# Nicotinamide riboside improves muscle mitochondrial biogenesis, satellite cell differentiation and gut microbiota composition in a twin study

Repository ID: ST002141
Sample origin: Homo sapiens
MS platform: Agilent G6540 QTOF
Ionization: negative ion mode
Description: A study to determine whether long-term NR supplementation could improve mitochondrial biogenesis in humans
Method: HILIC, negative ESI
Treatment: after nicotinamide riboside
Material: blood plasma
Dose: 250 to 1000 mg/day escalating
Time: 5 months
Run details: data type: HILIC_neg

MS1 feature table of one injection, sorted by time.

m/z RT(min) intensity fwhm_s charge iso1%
584.996 6.47 9.0e2 6 - -
368.987 6.47 8.9e2 10 - -
532.996 6.47 8.4e2 25 - -
354.996 6.47 8.4e2 11 - -
444.990 6.47 8.2e2 5 - -
554.996 6.47 7.8e2 15 - -
392.990 6.48 8.3e2 9 - -
565.002 6.49 8.4e2 20 - -
630.998 6.49 7.7e2 12 - -
174.088 6.50 1.2e3 2 - -
314.989 6.50 9.4e2 21 - -
734.981 6.51 9.7e2 11 - -
296.997 6.51 9.4e2 17 - -
548.999 6.51 8.7e2 21 - -
472.996 6.51 8.2e2 6 - -
338.990 6.51 7.9e2 14 - -
356.995 6.52 8.7e2 7 - -
518.993 6.52 8.2e2 17 - -
346.993 6.53 7.9e2 8 - -
302.991 6.54 9.2e2 6 - -
522.998 6.54 8.7e2 34 - -
551.000 6.55 9.0e2 15 - -
562.996 6.55 8.2e2 13 - -
438.997 6.55 8.0e2 13 - -
400.993 6.56 9.0e2 23 - -
433.001 6.56 8.3e2 4 - -
496.991 6.56 8.2e2 6 - -
422.999 6.57 8.6e2 9 - -
683.003 6.57 7.9e2 6 - -
502.997 6.57 7.8e2 6 - -
450.993 6.58 8.1e2 29 - -
791.000 6.58 8.0e2 13 - -
528.998 6.58 7.8e2 10 - -
428.995 6.59 9.2e2 11 - -
546.996 6.59 8.3e2 10 - -
320.999 6.59 8.1e2 12 - -
550.993 6.59 7.7e2 16 - -
508.987 6.59 7.7e2 15 - -
490.995 6.60 9.4e2 42 - -
534.998 6.60 8.0e2 24 - -
392.995 6.61 8.7e2 7 - -
426.984 6.62 9.5e2 14 - -
652.998 6.62 8.6e2 15 - -
468.990 6.62 8.3e2 24 - -
372.988 6.63 1.1e3 4 - -
318.985 6.63 9.4e2 7 - -
582.998 6.63 8.7e2 18 - -
500.996 6.64 9.9e2 23 - -
402.991 6.64 9.6e2 12 - -
341.002 6.64 8.7e2 6 - -
455.003 6.64 8.1e2 4 - -
268.987 6.65 1.1e3 32 - -
356.992 6.66 9.8e2 15 - -
370.999 6.66 7.7e2 10 - -
408.996 6.67 9.3e2 5 - -
418.993 6.67 9.0e2 22 - -
473.000 6.67 8.9e2 20 - -
412.999 6.67 8.0e2 7 - -
662.999 6.67 7.9e2 8 - -
444.994 6.68 8.6e2 10 - -
601.000 6.68 8.6e2 19 - -
615.001 6.68 8.3e2 26 - -
259.003 6.68 8.0e2 6 - -
306.997 6.69 8.9e2 7 - -
368.989 6.70 1.0e3 15 - -
370.994 6.70 8.8e2 4 - -
262.992 6.70 8.2e2 7 - -
290.988 6.70 8.2e2 13 - -
294.986 6.71 9.4e2 15 - -
516.999 6.71 8.0e2 15 - -
434.994 6.72 1.1e3 10 - -
338.991 6.72 1.0e3 9 - -
400.993 6.73 9.6e2 10 - -
581.000 6.73 8.6e2 10 - -
554.999 6.73 8.1e2 20 - -
390.999 6.74 9.1e2 10 - -
637.007 6.74 8.9e2 6 - -
456.993 6.74 8.1e2 4 - -
226.993 6.75 8.6e2 10 - -
530.998 6.75 8.4e2 21 - -
366.991 6.75 8.2e2 6 - -
532.992 6.75 7.9e2 5 - -
460.994 6.76 8.6e2 28 - -
569.002 6.77 8.2e2 13 - -
420.996 6.77 8.1e2 9 - -
488.995 6.78 7.7e2 26 - -
546.995 6.80 9.5e2 7 - -
370.998 6.80 9.3e2 6 - -
634.998 6.80 7.9e2 25 - -
302.991 6.80 7.8e2 6 - -
346.996 6.81 8.8e2 12 - -
500.990 6.81 8.6e2 7 - -
452.996 6.82 9.7e2 13 - -
386.993 6.82 9.3e2 8 - -
504.996 6.82 8.3e2 29 - -
679.001 6.82 7.7e2 28 - -
356.998 6.84 1.1e3 7 - -
587.002 6.84 7.7e2 28 - -
506.996 6.86 9.9e2 20 - -
422.998 6.86 8.6e2 14 - -
